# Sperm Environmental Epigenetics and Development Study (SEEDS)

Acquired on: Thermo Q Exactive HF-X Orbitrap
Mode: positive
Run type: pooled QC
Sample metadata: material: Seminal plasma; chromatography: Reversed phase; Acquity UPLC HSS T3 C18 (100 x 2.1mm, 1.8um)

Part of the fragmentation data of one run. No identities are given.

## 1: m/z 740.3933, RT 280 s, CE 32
|M/Z|rel_int|
|---:|---:|
|110.071|999|
|86.096|505|
|84.044|460|
|201.126|459|
|653.597|411|
|129.102|379|
|84.080|321|

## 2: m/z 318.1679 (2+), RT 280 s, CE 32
|M/Z|rel_int|
|---:|---:|
|295.679|999|
|130.050|708|
|269.157|538|
|255.160|481|
|84.044|475|
|246.154|475|
|110.071|338|
|232.157|314|
|454.269|297|
|85.029|238|
|241.163|234|
|292.158|230|
|278.162|215|
|86.097|205|
|203.628|197|
|295.163|195|
|352.247|190|
|309.681|188|

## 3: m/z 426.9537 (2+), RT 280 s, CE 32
|M/Z|rel_int|
|---:|---:|
|72.081|999|
|110.071|828|
|84.081|613|
|129.102|603|
|84.044|478|
|136.076|355|
|86.097|334|
|74.060|237|
|88.039|223|
|324.503|223|
|102.055|217|
|203.103|211|
|70.065|190|
|101.071|164|
|324.836|161|
|60.045|137|
|70.029|122|
|187.109|118|

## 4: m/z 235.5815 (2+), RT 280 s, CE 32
|M/Z|rel_int|
|---:|---:|
|187.073|999|
|235.582|504|
|178.067|291|
|207.031|153|
|86.096|137|
|187.576|136|
|199.570|123|
|225.020|111|
|206.063|87|
|190.567|83|
|243.028|76|
|302.103|67|
|373.137|66|
|189.020|64|
|169.061|62|
|178.566|57|
|226.578|56|
|227.073|55|

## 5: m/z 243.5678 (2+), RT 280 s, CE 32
|M/Z|rel_int|
|---:|---:|
|85.028|999|
|185.081|584|
|83.049|142|
|101.060|45|
|60.081|45|
|144.102|26|

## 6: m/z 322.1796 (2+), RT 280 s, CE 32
|M/Z|rel_int|
|---:|---:|
|300.185|999|
|243.643|546|
|300.686|284|
|222.656|142|
|166.114|110|
|86.096|110|
|244.143|109|
|70.065|98|
|84.044|65|
|175.118|61|
|112.087|60|
|291.673|53|
|288.204|41|
|234.637|38|
|261.653|38|
|128.070|38|
|278.662|33|
|269.121|33|

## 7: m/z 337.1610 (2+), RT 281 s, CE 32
|M/Z|rel_int|
|---:|---:|
|213.123|999|
|433.205|696|
|72.081|370|
|70.065|348|
|226.119|345|
|84.045|321|
|98.096|297|
|102.055|262|
|195.113|256|
|114.056|237|
|152.071|236|
|319.139|229|
|129.103|215|
|148.061|201|
|130.051|166|
|434.210|163|
|304.161|143|
|112.087|138|

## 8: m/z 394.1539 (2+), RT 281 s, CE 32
|M/Z|rel_int|
|---:|---:|
|130.065|999|
|120.066|849|
|110.072|608|
|74.060|352|
|102.055|298|
|159.092|248|
|253.094|243|
|482.161|223|
|88.040|193|
|87.056|182|
|320.628|107|
|368.120|99|
|56.050|93|
|235.083|91|
|378.107|85|
|349.127|84|
|282.593|83|
|465.139|80|

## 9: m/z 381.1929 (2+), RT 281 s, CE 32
|M/Z|rel_int|
|---:|---:|
|72.081|999|
|129.103|782|
|372.186|541|
|87.055|477|
|372.676|473|
|84.044|399|
|417.246|386|
|226.117|371|
|546.284|360|
|304.160|354|
|88.039|313|
|70.029|305|
|171.078|276|
|188.104|272|
|143.080|262|
|349.681|253|
|84.081|249|
|86.096|242|

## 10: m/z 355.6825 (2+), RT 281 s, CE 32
|M/Z|rel_int|
|---:|---:|
|72.081|999|
|224.078|326|
|129.102|314|
|84.044|205|
|318.683|150|
|86.097|150|
|333.688|147|
|337.152|141|
|178.073|119|
|181.061|114|
|284.087|111|
|110.072|111|
|226.119|98|
|227.063|72|
|84.080|70|
|239.139|63|
|222.125|59|
|55.055|56|

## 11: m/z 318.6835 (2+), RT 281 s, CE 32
|M/Z|rel_int|
|---:|---:|
|227.089|999|
|318.684|652|
|84.045|424|
|220.072|327|
|86.096|313|
|295.680|281|
|130.050|269|
|110.071|260|
|259.114|218|
|72.081|184|
|218.866|150|
|296.180|142|
|255.159|139|
|156.078|116|
|269.157|106|
|74.338|106|
|220.884|99|
|291.127|98|

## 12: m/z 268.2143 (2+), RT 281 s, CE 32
|M/Z|rel_int|
|---:|---:|
|194.021|999|
|240.026|465|
|258.037|360|
|212.030|278|
|193.018|264|
|81.070|211|
|112.113|163|
|268.215|140|
|99.080|131|
|136.062|106|
|84.960|103|
|194.974|101|
|84.081|98|
|259.208|97|
|250.697|97|
|208.990|92|
|176.010|85|
|210.173|84|

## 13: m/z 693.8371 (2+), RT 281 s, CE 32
|M/Z|rel_int|
|---:|---:|
|693.838|999|
|110.072|198|
|637.295|198|
|637.795|103|
|276.156|84|
|129.103|81|
|620.312|73|
|101.071|66|
|684.831|55|
|157.098|54|
|1176.539|50|
|183.150|49|
|195.087|48|
|266.162|47|
|620.812|45|
|216.097|44|
|211.145|39|
|167.091|39|

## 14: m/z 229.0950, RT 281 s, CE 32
|M/Z|rel_int|
|---:|---:|
|116.071|999|
|86.096|574|
|70.065|70|
|69.070|24|

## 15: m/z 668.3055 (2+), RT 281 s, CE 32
|M/Z|rel_int|
|---:|---:|
|668.312|999|
|129.102|418|
|193.082|402|
|141.066|399|
|159.077|399|
|216.097|387|
|187.070|338|
|928.436|310|
|659.298|297|
|110.071|273|
|659.794|271|
|102.055|228|
|244.131|210|
|777.386|206|
|175.072|205|
|829.388|199|
|101.071|191|
|106.050|189|

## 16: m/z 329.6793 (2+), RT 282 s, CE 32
|M/Z|rel_int|
|---:|---:|
|215.996|999|
|86.097|875|
|70.065|402|
|98.984|365|
|301.085|250|
|110.071|240|
|102.055|205|
|84.044|184|
|148.059|184|
|172.007|163|
|130.050|147|
|197.000|134|
|239.086|129|
|84.081|124|
|611.756|116|

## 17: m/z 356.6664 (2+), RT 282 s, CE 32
|M/Z|rel_int|
|---:|---:|
|72.081|999|
|129.103|307|
|211.107|291|
|86.096|266|
|224.076|254|
|84.044|222|
|73.084|210|
|70.065|209|
|334.189|169|
|110.072|158|
|338.154|149|
|178.072|142|
|84.081|135|
|147.075|132|
|130.106|106|
|319.181|100|
|285.091|96|
|85.048|94|

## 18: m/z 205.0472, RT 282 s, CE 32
|M/Z|rel_int|
|---:|---:|
|188.071|999|
|205.048|771|
|146.060|548|
|190.996|383|
|172.987|193|
|187.004|136|

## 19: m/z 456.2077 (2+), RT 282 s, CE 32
|M/Z|rel_int|
|---:|---:|
|456.208|999|
|447.202|846|
|72.081|438|
|84.045|317|
|447.703|277|
|102.055|197|
|397.668|196|
|129.102|181|
|406.675|157|
|355.161|152|
|391.685|86|
|84.081|80|
|240.135|79|
|435.232|75|
|667.335|75|
|267.060|70|
|398.167|65|
|239.152|64|

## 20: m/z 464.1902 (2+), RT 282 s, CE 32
|M/Z|rel_int|
|---:|---:|
|464.190|999|
|455.185|793|
|72.081|546|
|405.649|388|
|414.657|352|
|455.684|288|
|342.155|262|
|86.096|249|
|399.669|235|
|84.044|191|
|70.065|189|
|350.135|180|
|226.103|166|
|396.645|160|
|348.140|156|
|406.147|140|
|638.292|132|
|425.870|131|

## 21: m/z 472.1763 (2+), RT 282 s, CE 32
|M/Z|rel_int|
|---:|---:|
|72.081|999|
|463.170|692|
|129.102|528|
|454.165|473|
|84.081|436|
|84.044|317|
|463.672|277|
|454.665|250|
|404.631|235|
|240.135|227|
|118.086|213|
|413.634|201|
|355.159|201|
|102.055|164|
|347.123|160|
|70.029|159|
|155.082|155|
|233.113|134|

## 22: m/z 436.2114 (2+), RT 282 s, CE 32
|M/Z|rel_int|
|---:|---:|
|72.081|999|
|129.102|577|
|355.161|474|
|337.151|256|
|118.086|226|
|84.045|208|
|240.134|194|
|361.208|185|
|239.150|165|
|84.081|162|
|754.335|115|
|383.157|110|
|226.118|108|
|472.242|101|
|489.270|89|
|284.087|86|
|101.071|83|
|233.113|83|

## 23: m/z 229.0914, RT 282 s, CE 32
|M/Z|rel_int|
|---:|---:|
|116.071|999|
|86.096|562|
|70.065|79|
|69.070|28|

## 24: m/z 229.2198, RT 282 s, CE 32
|M/Z|rel_int|
|---:|---:|
|116.071|999|
|86.096|591|
|70.065|88|
|69.070|32|

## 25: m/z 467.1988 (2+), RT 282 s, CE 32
|M/Z|rel_int|
|---:|---:|
|467.198|999|
|72.081|219|
|911.394|170|
|458.189|139|
|417.662|134|
|129.101|134|
|84.044|134|
|426.156|131|
|110.071|130|
|435.164|121|
|667.334|118|
|86.096|111|
|568.271|93|
|84.081|91|
|267.061|89|
|402.673|88|
|337.150|85|
|448.184|69|

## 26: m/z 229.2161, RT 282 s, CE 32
|M/Z|rel_int|
|---:|---:|
|116.071|999|
|86.097|559|
|70.065|70|
|69.070|24|

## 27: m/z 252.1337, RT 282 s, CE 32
|M/Z|rel_int|
|---:|---:|
|138.053|999|
|139.056|781|
|155.087|514|
|154.084|448|
|162.077|102|
|192.051|54|
|136.061|46|
|63.031|37|
|63.037|34|
|139.081|25|
|155.116|23|
|193.019|21|
|234.065|21|

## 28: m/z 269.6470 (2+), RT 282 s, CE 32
|M/Z|rel_int|
|---:|---:|
|260.710|999|
|208.990|619|
|112.112|591|
|86.096|503|
|84.081|448|
|261.213|397|
|81.070|384|
|99.080|310|
|58.065|268|
|195.019|265|
|251.704|234|
|242.197|231|
|251.141|230|
|193.018|213|
|409.308|206|
|157.109|168|
|260.216|165|
|259.039|153|

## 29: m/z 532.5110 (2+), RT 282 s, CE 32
|M/Z|rel_int|
|---:|---:|
|84.081|999|
|110.072|762|
|129.103|682|
|515.196|462|
|187.144|429|
|323.066|320|
|526.279|276|
|404.125|254|
|420.119|233|
|191.972|232|
|84.044|217|
|638.949|192|
|527.518|187|
|201.124|180|
|526.617|173|
|639.275|152|
|86.096|149|
|460.283|139|

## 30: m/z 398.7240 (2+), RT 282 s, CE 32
|M/Z|rel_int|
|---:|---:|
|110.072|999|
|70.065|991|
|84.045|717|
|84.081|696|
|129.103|663|
|86.096|646|
|201.124|625|
|270.193|549|
|136.076|473|
|242.199|383|
|101.071|281|
|88.039|259|
|156.078|220|
|157.108|213|
|60.045|203|
|102.055|198|
|454.926|156|
|195.085|154|

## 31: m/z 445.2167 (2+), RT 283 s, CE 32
|M/Z|rel_int|
|---:|---:|
|72.081|999|
|129.102|698|
|355.162|618|
|84.044|382|
|118.086|267|
|240.134|251|
|361.209|230|
|102.056|202|
|337.151|190|
|472.242|185|
|489.264|174|
|84.080|166|
|239.151|155|
|754.316|142|
|372.186|122|
|471.255|116|
|101.071|111|
|284.088|105|

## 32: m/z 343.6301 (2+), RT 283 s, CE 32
|M/Z|rel_int|
|---:|---:|
|201.124|999|
|87.055|249|
|229.119|229|
|86.096|205|
|88.040|101|
|110.071|66|
|183.114|63|
|84.081|58|
|156.103|52|
|141.103|50|
|130.066|43|
|303.123|41|
|85.028|39|
|202.129|39|
|129.104|39|
|321.613|34|
|128.249|33|
|323.319|31|

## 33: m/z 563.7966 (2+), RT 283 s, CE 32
|M/Z|rel_int|
|---:|---:|
|129.102|999|
|84.081|838|
|260.124|795|
|106.050|758|
|84.045|751|
|563.796|747|
|110.071|696|
|217.082|303|
|141.102|247|
|678.330|244|
|867.470|241|
|199.071|195|
|87.055|189|
|101.071|182|
|185.092|181|
|212.103|177|
|186.088|162|
|678.661|151|

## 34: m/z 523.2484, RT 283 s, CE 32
|M/Z|rel_int|
|---:|---:|
|273.119|999|
|523.248|402|
|216.049|29|
|110.072|17|

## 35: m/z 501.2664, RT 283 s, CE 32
|M/Z|rel_int|
|---:|---:|
|273.118|999|
|216.049|25|
|110.072|21|
|84.081|15|

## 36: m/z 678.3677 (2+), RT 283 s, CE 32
|M/Z|rel_int|
|---:|---:|
|678.369|999|
|201.124|216|
|110.072|188|
|129.102|182|
|343.161|85|
|414.198|76|
|229.118|70|
|234.109|62|
|266.161|61|
|147.077|60|
|669.856|56|
|130.050|55|
|564.306|49|
|829.456|46|
|692.396|37|
|561.817|36|
|605.336|34|
|669.363|33|

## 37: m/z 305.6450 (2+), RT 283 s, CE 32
|M/Z|rel_int|
|---:|---:|
|136.076|999|
|129.101|495|
|218.869|291|
|224.115|285|
|207.088|249|
|84.081|218|
|215.602|206|
|110.072|191|
|220.885|185|
|373.168|173|
|447.222|167|
|148.076|165|
|202.877|161|
|84.045|134|
|262.136|131|
|240.134|130|
|50.559|103|
|91.052|99|

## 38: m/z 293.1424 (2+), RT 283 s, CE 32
|M/Z|rel_int|
|---:|---:|
|120.081|999|
|231.113|979|
|110.071|839|
|213.098|647|
|232.627|583|
|284.138|511|
|310.148|508|
|235.120|402|
|70.065|389|
|223.083|317|
|84.045|243|
|230.127|233|
|284.636|177|
|186.092|171|
|246.621|167|
|166.062|142|
|258.123|134|
|83.061|131|

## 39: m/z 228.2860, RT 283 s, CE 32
|M/Z|rel_int|
|---:|---:|
|116.071|999|
|86.096|687|
|70.065|100|
|69.070|38|

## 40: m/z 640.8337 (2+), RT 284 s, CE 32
|M/Z|rel_int|
|---:|---:|
|640.835|999|
|631.831|283|
|129.102|232|
|632.334|152|
|110.072|146|
|140.069|57|
|591.305|46|
|201.125|40|
|273.123|38|
|166.098|35|
|193.133|34|
|526.776|34|
|622.845|32|
|229.116|31|
|742.386|29|
|251.132|29|
|241.129|28|
|524.252|27|

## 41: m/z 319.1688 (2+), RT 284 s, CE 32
|M/Z|rel_int|
|---:|---:|
|120.081|999|
|110.071|692|
|86.097|524|
|274.188|455|
|259.115|416|
|218.868|363|
|296.175|309|
|84.044|259|
|389.213|249|
|215.885|240|
|287.169|213|
|74.060|209|
|176.107|205|
|220.881|203|
|202.870|191|
|307.721|157|
|175.119|146|
|173.131|145|

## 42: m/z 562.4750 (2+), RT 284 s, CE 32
|M/Z|rel_int|
|---:|---:|
|106.050|999|
|84.044|884|
|110.071|693|
|84.081|665|
|129.102|589|
|677.992|369|
|217.082|332|
|678.322|315|
|141.102|305|
|554.009|245|
|199.072|240|
|87.055|235|
|554.256|230|
|212.103|226|
|101.071|217|
|558.267|207|
|778.869|203|
|226.155|202|

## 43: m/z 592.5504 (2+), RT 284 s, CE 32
|M/Z|rel_int|
|---:|---:|
|110.072|999|
|129.102|791|
|84.045|471|
|84.081|456|
|592.551|453|
|136.076|401|
|201.123|348|
|130.050|347|
|147.076|284|
|713.876|254|
|101.071|253|
|588.320|232|
|588.536|216|
|86.096|190|
|714.365|174|
|195.088|169|
|471.232|165|
|216.134|147|

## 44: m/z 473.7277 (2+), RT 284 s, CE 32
|M/Z|rel_int|
|---:|---:|
|159.077|999|
|141.066|794|
|187.072|640|
|72.081|586|
|129.102|577|
|102.055|333|
|760.382|320|
|84.045|268|
|361.209|240|
|240.135|230|
|239.150|201|
|124.040|200|
|380.696|186|
|84.081|172|
|355.161|166|
|118.086|159|
|226.119|146|
|489.265|142|

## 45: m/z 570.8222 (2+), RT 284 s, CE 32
|M/Z|rel_int|
|---:|---:|
|570.823|999|
|201.123|458|
|110.071|289|
|129.102|170|
|86.097|133|
|84.081|118|
|229.118|86|
|561.819|85|
|266.162|84|
|562.315|81|
|147.113|71|
|343.161|70|
|248.157|67|
|614.362|66|
|87.055|60|
|414.198|59|
|130.086|58|
|349.207|57|

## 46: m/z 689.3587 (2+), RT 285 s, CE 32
|M/Z|rel_int|
|---:|---:|
|689.360|999|
|876.395|866|
|876.895|709|
|201.124|456|
|584.601|382|
|877.394|335|
|110.072|314|
|129.102|300|
|584.929|295|
|183.113|292|
|296.198|257|
|173.129|239|
|622.294|166|
|622.626|143|
|585.259|133|
|195.087|119|
|128.107|118|
|933.438|94|

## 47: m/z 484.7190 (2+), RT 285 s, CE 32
|M/Z|rel_int|
|---:|---:|
|484.719|999|
|159.077|276|
|141.066|245|
|72.081|162|
|435.186|162|
|782.366|146|
|187.072|132|
|102.055|129|
|324.080|122|
|391.687|121|
|129.102|113|
|84.045|96|
|124.040|79|
|426.177|73|
|84.081|60|
|667.340|58|
|568.270|57|
|110.072|54|

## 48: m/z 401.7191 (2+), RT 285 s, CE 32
|M/Z|rel_int|
|---:|---:|
|86.097|999|
|332.193|901|
|129.102|671|
|72.081|593|
|84.044|440|
|431.263|365|
|261.156|287|
|147.113|266|
|84.081|263|
|102.056|247|
|354.165|242|
|226.119|201|
|241.083|192|
|231.098|181|
|185.164|178|
|544.350|177|
|213.088|152|
|195.077|150|

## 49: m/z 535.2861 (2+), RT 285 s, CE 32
|M/Z|rel_int|
|---:|---:|
|203.103|999|
|535.280|519|
|129.103|324|
|867.470|261|
|84.081|211|
|868.477|99|
|86.097|89|
|110.072|84|
|240.135|81|
|244.093|58|
|204.105|53|
|526.775|50|
|482.766|50|
|159.092|46|
|112.112|46|
|754.388|44|
|468.765|44|
|222.124|43|

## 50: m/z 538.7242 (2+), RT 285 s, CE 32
|M/Z|rel_int|
|---:|---:|
|133.061|999|
|130.066|457|
|84.044|361|
|244.092|351|
|243.109|350|
|87.056|308|
|110.072|297|
|186.087|292|
|226.082|278|
|227.065|236|
|101.071|226|
|132.078|206|
|301.117|200|
|84.081|196|
|486.192|170|
|159.092|154|
|358.136|147|
|284.092|139|

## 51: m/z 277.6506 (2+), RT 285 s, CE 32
|M/Z|rel_int|
|---:|---:|
|110.071|999|
|74.060|808|
|120.081|713|
|166.087|598|
|84.045|491|
|231.112|435|
|116.071|363|
|338.187|249|
|251.150|237|
|453.245|181|
|161.093|170|
|56.050|156|
|157.152|151|
|70.065|150|
|235.118|150|
|320.174|130|
|253.130|123|
|218.868|122|

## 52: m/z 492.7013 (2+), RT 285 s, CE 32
|M/Z|rel_int|
|---:|---:|
|492.702|999|
|72.081|424|
|443.167|376|
|159.077|278|
|84.044|238|
|102.055|235|
|141.066|232|
|129.102|207|
|645.822|199|
|399.669|190|
|342.156|152|
|187.073|141|
|84.081|134|
|434.163|112|
|350.135|110|
|443.669|109|
|226.103|107|
|70.065|107|

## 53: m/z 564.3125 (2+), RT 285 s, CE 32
|M/Z|rel_int|
|---:|---:|
|564.312|999|
|110.072|474|
|129.102|437|
|84.081|235|
|86.097|166|
|260.124|145|
|84.045|142|
|147.077|118|
|186.088|115|
|158.093|111|
|130.049|92|
|106.050|85|
|234.110|83|
|555.802|77|
|266.164|63|
|141.067|60|
|867.485|56|
|555.307|56|

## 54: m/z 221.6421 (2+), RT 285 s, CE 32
|M/Z|rel_int|
|---:|---:|
|116.071|999|
|197.103|835|
|214.130|800|
|70.065|665|
|86.097|250|
|299.218|218|
|327.214|155|
|104.107|152|
|84.959|108|
|155.082|103|
|138.056|93|
|90.977|91|
|161.961|88|
|172.109|87|
|113.944|77|
|72.926|71|
|111.079|70|

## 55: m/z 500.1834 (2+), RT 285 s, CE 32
|M/Z|rel_int|
|---:|---:|
|110.071|999|
|129.102|710|
|72.081|649|
|84.081|603|
|84.044|521|
|141.067|447|
|159.077|444|
|187.072|392|
|491.685|392|
|102.055|355|
|70.066|314|
|442.150|281|
|384.649|254|
|164.082|250|
|406.159|192|
|124.040|189|
|136.075|172|
|311.078|168|

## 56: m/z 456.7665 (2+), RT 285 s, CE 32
|M/Z|rel_int|
|---:|---:|
|456.767|999|
|110.072|495|
|229.155|425|
|129.102|360|
|158.093|317|
|86.096|298|
|84.081|287|
|116.071|248|
|186.088|221|
|448.255|174|
|147.113|141|
|614.364|135|
|130.087|120|
|447.762|118|
|141.066|108|
|266.161|106|
|88.040|91|
|248.157|87|

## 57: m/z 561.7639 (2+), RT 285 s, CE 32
|M/Z|rel_int|
|---:|---:|
|110.071|999|
|86.097|521|
|201.124|409|
|84.044|402|
|129.102|389|
|84.081|350|
|653.005|330|
|116.071|262|
|186.124|244|
|653.322|235|
|147.078|190|
|537.268|188|
|601.311|184|
|143.082|163|
|161.093|157|
|672.010|155|
|136.076|147|
|129.066|147|

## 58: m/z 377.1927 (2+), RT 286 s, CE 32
|M/Z|rel_int|
|---:|---:|
|130.050|999|
|248.131|902|
|147.076|778|
|136.076|618|
|84.045|604|
|129.103|600|
|86.097|548|
|84.081|474|
|246.079|393|
|202.124|386|
|247.128|342|
|88.040|309|
|132.103|306|
|201.124|305|
|101.072|229|
|213.094|224|
|144.293|201|
|302.822|201|

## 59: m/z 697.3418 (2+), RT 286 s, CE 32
|M/Z|rel_int|
|---:|---:|
|887.879|999|
|888.378|557|
|201.124|428|
|173.129|320|
|183.113|306|
|887.386|296|
|592.260|284|
|110.072|256|
|296.198|244|
|888.878|229|
|129.102|217|
|128.107|210|
|629.956|199|
|592.590|168|
|661.644|165|
|187.144|156|
|630.286|144|
|944.420|142|

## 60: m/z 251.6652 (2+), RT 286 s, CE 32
|M/Z|rel_int|
|---:|---:|
|138.053|999|
|154.084|521|
|86.096|120|
|130.087|66|
|147.113|60|
|139.056|54|
|84.081|40|
|197.128|27|
|129.103|22|
|62.780|20|
|62.787|19|
|155.087|18|
|302.809|13|
|84.045|13|
|92.047|12|

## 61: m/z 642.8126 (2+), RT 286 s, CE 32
|M/Z|rel_int|
|---:|---:|
|642.812|999|
|110.072|671|
|186.124|603|
|214.119|240|
|1071.505|143|
|633.812|140|
|634.302|132|
|141.103|115|
|169.098|112|
|536.261|92|
|590.289|85|
|546.780|85|
|955.482|81|
|972.456|81|
|127.086|80|
|129.102|72|
|843.390|65|
|1072.525|58|

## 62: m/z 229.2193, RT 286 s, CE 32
|M/Z|rel_int|
|---:|---:|
|116.071|999|
|86.097|556|
|70.065|66|
|69.070|25|

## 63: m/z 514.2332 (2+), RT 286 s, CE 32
|M/Z|rel_int|
|---:|---:|
|492.237|999|
|110.071|772|
|492.739|327|
|207.124|315|
|129.103|259|
|72.081|244|
|84.081|230|
|236.068|221|
|86.097|221|
|483.233|220|
|84.044|149|
|421.715|139|
|705.363|120|
|483.731|114|
|590.333|113|
|434.726|111|
|253.093|109|
|462.241|108|

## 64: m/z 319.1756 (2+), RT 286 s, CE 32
|M/Z|rel_int|
|---:|---:|
|319.178|999|
|296.172|445|
|259.117|192|
|246.156|188|
|110.072|179|
|255.159|174|
|84.045|155|
|296.675|143|
|269.158|123|
|130.051|116|
|232.159|112|
|85.029|102|
|310.171|102|
|287.164|97|
|156.077|82|
|302.810|77|
|204.636|71|
|220.883|71|

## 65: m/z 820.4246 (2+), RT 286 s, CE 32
|M/Z|rel_int|
|---:|---:|
|186.124|999|
|129.102|642|
|738.381|438|
|214.120|401|
|747.404|375|
|697.856|366|
|811.908|352|
|738.872|260|
|802.342|239|
|955.477|215|
|147.077|211|
|698.355|194|
|169.098|185|
|130.050|166|
|1092.549|164|
|747.902|160|
|811.378|153|
|141.103|133|

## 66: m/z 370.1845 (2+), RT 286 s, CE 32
|M/Z|rel_int|
|---:|---:|
|86.096|999|
|129.102|673|
|110.071|455|
|626.277|203|
|84.081|177|
|302.794|176|
|370.188|175|
|136.076|164|
|161.132|141|
|70.065|139|
|186.123|128|
|348.189|121|
|95.086|104|
|147.116|103|
|299.458|77|
|180.067|76|
|79.416|73|
|84.044|69|

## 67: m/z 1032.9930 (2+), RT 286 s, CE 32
|M/Z|rel_int|
|---:|---:|
|1032.983|999|
|876.388|99|
|876.885|51|
|201.123|38|
|428.177|36|
|1024.479|36|
|195.087|36|
|183.113|33|
|1023.978|31|
|173.128|30|
|1751.736|27|
|814.867|21|
|758.352|20|
|815.367|19|
|980.463|19|
|823.870|19|
|296.201|17|
|1067.504|17|

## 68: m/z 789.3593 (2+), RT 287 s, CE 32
|M/Z|rel_int|
|---:|---:|
|110.071|999|
|129.102|413|
|780.839|306|
|674.818|296|
|253.094|252|
|675.324|218|
|216.097|190|
|1096.544|167|
|781.342|140|
|780.337|113|
|785.134|111|
|634.800|103|
|482.158|100|
|1211.580|82|
|156.078|81|
|475.855|72|
|112.086|70|

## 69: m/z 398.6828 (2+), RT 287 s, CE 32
|M/Z|rel_int|
|---:|---:|
|110.072|999|
|201.124|619|
|86.097|569|
|129.103|481|
|84.081|414|
|156.077|227|
|302.779|220|
|70.066|212|
|454.926|191|
|455.265|163|
|84.044|149|
|266.089|143|
|202.124|129|
|118.430|125|
|60.045|116|
|339.842|112|
|100.932|107|

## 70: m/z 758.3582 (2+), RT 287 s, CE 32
|M/Z|rel_int|
|---:|---:|
|758.353|999|
|129.102|140|
|749.838|109|
|110.071|98|
|749.348|62|
|694.314|50|
|195.087|44|
|226.122|39|
|750.321|37|
|428.177|32|
|157.097|28|
|209.091|25|
|243.146|24|
|500.277|23|
|167.091|20|
|694.799|20|
|637.308|19|
|266.161|18|

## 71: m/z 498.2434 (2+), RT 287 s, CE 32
|M/Z|rel_int|
|---:|---:|
|86.097|999|
|129.102|841|
|84.045|745|
|72.081|719|
|110.071|673|
|609.815|579|
|84.081|560|
|296.199|472|
|70.065|454|
|247.093|396|
|183.112|382|
|610.305|357|
|185.092|354|
|477.238|335|
|157.098|301|
|269.126|243|
|183.077|238|
|201.125|236|

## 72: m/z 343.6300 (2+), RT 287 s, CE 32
|M/Z|rel_int|
|---:|---:|
|201.123|999|
|229.117|256|
|110.071|226|
|86.097|207|
|87.055|164|
|88.039|132|
|305.597|124|
|130.066|113|
|70.029|84|
|159.092|82|
|84.081|76|
|253.093|64|
|183.114|63|
|70.065|61|
|328.493|60|
|457.187|58|
|306.100|50|
|156.077|48|

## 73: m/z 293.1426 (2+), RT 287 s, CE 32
|M/Z|rel_int|
|---:|---:|
|120.081|999|
|231.112|713|
|110.071|708|
|310.150|454|
|284.139|452|
|232.624|451|
|213.100|448|
|235.120|340|
|223.083|226|
|230.128|214|
|258.124|210|
|70.066|192|
|166.063|188|
|279.043|173|
|284.639|168|
|84.044|162|
|186.091|157|
|193.140|144|

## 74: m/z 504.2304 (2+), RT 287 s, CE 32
|M/Z|rel_int|
|---:|---:|
|86.097|999|
|147.113|790|
|215.139|729|
|129.102|699|
|110.071|649|
|216.143|640|
|84.081|518|
|260.196|476|
|485.316|407|
|261.199|385|
|84.045|376|
|70.065|364|
|130.086|337|
|243.134|327|
|148.116|282|
|129.066|271|
|244.138|262|
|102.056|204|
